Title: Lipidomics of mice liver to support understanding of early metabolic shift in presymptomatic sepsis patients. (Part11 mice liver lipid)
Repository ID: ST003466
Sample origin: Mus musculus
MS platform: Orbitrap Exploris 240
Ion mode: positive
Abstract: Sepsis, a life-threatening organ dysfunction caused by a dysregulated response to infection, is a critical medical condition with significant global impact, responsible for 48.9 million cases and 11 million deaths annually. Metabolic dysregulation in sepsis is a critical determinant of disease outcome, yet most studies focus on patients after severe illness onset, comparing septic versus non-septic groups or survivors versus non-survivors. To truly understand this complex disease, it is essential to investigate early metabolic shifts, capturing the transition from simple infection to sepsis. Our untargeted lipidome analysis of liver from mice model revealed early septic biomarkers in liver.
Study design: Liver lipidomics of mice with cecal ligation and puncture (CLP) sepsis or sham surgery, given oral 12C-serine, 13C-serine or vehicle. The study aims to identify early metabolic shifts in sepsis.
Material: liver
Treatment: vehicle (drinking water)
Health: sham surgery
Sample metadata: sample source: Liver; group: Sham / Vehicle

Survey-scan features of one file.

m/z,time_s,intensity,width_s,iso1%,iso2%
282.905,146,3.4e5,40,-,-
704.192,150,7.4e5,5,61,49
597.116,152,1.1e6,5,52,42
614.143,153,1.6e6,5,54,41
642.174,153,3.9e5,6,57,44
469.081,155,4.3e6,4,41,26
429.089,156,3.0e6,4,36,22
464.126,156,2.6e6,4,45,28
485.055,156,1.3e6,4,42,30
547.403,156,3.6e5,4,39,-
519.139,158,1.1e6,5,47,32
627.419,158,8.5e5,5,45,11
410.399,158,5.7e5,4,29,4
704.192,158,5.1e5,5,64,46
482.422,166,4.5e5,5,36,8
582.208,167,1.1e6,6,53,-
552.403,167,1.0e6,5,31,4
559.132,167,4.6e5,5,49,35
575.106,167,3.7e5,5,56,49
519.139,168,1.1e6,5,50,-
614.142,171,7.1e5,3,51,39
597.154,174,4.2e6,6,-,-
685.258,174,3.8e6,7,-,-
577.125,174,3.1e6,6,-,-
315.093,174,2.9e6,4,-,-
686.256,174,2.7e6,7,-,-
359.029,175,4.5e6,4,-,-
207.033,175,3.4e6,5,-,-
248.059,175,3.0e6,6,-,-
449.116,175,2.5e6,5,-,-
227.452,175,3.9e6,3,-,-
375.096,175,3.8e6,3,-,-
430.089,175,3.2e6,5,-,-
227.022,175,2.6e6,6,-,-
281.052,176,3.6e6,5,-,-
654.211,176,3.3e6,3,-,-
655.207,176,2.7e6,7,-,-
792.191,180,4.5e5,3,-,-
642.174,181,1.2e6,4,54,49
579.105,181,7.0e5,4,-,-
515.329,181,6.0e5,3,-,-
580.106,181,5.3e5,3,-,-
484.384,181,3.0e5,4,-,-
597.117,182,5.7e5,5,-,-
385.117,182,3.3e5,3,-,-
704.193,182,3.3e5,4,-,-
214.918,183,3.7e5,6,-,-
300.145,183,4.2e5,41,-,-
688.161,185,2.0e6,5,58,45
778.211,185,4.9e5,5,-,-
716.192,185,4.2e5,3,-,-
744.224,185,3.3e5,3,-,-
717.194,185,3.1e5,4,73,-
671.135,185,1.3e6,4,65,49
780.210,185,3.0e5,5,-,-
792.191,186,6.3e5,3,-,-
653.124,186,4.8e5,6,43,42
319.263,186,4.7e5,3,-,-
559.131,186,3.8e5,4,-,-
820.222,187,4.1e5,3,70,-
764.159,187,2.0e6,3,65,52
501.227,187,3.7e5,6,-,-
729.123,187,3.6e5,4,54,-
443.268,188,3.6e6,5,25,3
770.668,188,2.6e6,5,38,10
746.595,188,1.5e6,5,-,-
427.290,188,4.9e5,5,-,-
768.653,188,4.5e5,2,-,-
769.672,188,4.3e5,5,-,-
741.640,188,2.5e6,4,-,-
739.606,188,2.0e6,4,50,-
763.565,188,1.8e6,5,48,15
359.316,188,1.6e6,4,25,-
769.575,188,1.5e6,4,48,-
341.305,188,1.3e6,4,19,-
741.582,188,1.1e6,4,46,15
791.547,188,8.2e5,4,43,35
853.538,188,7.3e5,4,48,-
397.272,188,6.5e5,4,27,-
557.443,188,6.3e5,3,-,-
464.162,188,6.3e5,5,41,-
818.565,188,4.6e5,3,41,-
785.598,188,4.1e5,4,-,-
527.220,188,4.0e5,6,-,-
770.535,188,4.0e5,3,37,-
762.570,188,3.6e5,4,-,-
768.578,188,3.6e5,3,-,-
825.534,188,3.4e5,3,-,-
786.601,188,3.3e5,3,-,-
875.520,188,3.3e5,4,67,-
511.256,189,1.4e6,5,25,-
371.240,189,6.7e5,5,28,-
780.518,189,3.6e5,3,-,-
798.699,190,1.4e6,6,58,16
447.099,190,1.2e6,3,-,-
690.137,190,7.7e5,3,62,52
357.049,190,7.4e5,3,25,-
429.279,190,4.8e5,6,30,-
784.685,190,4.6e5,5,61,-
797.703,190,3.2e5,5,-,-
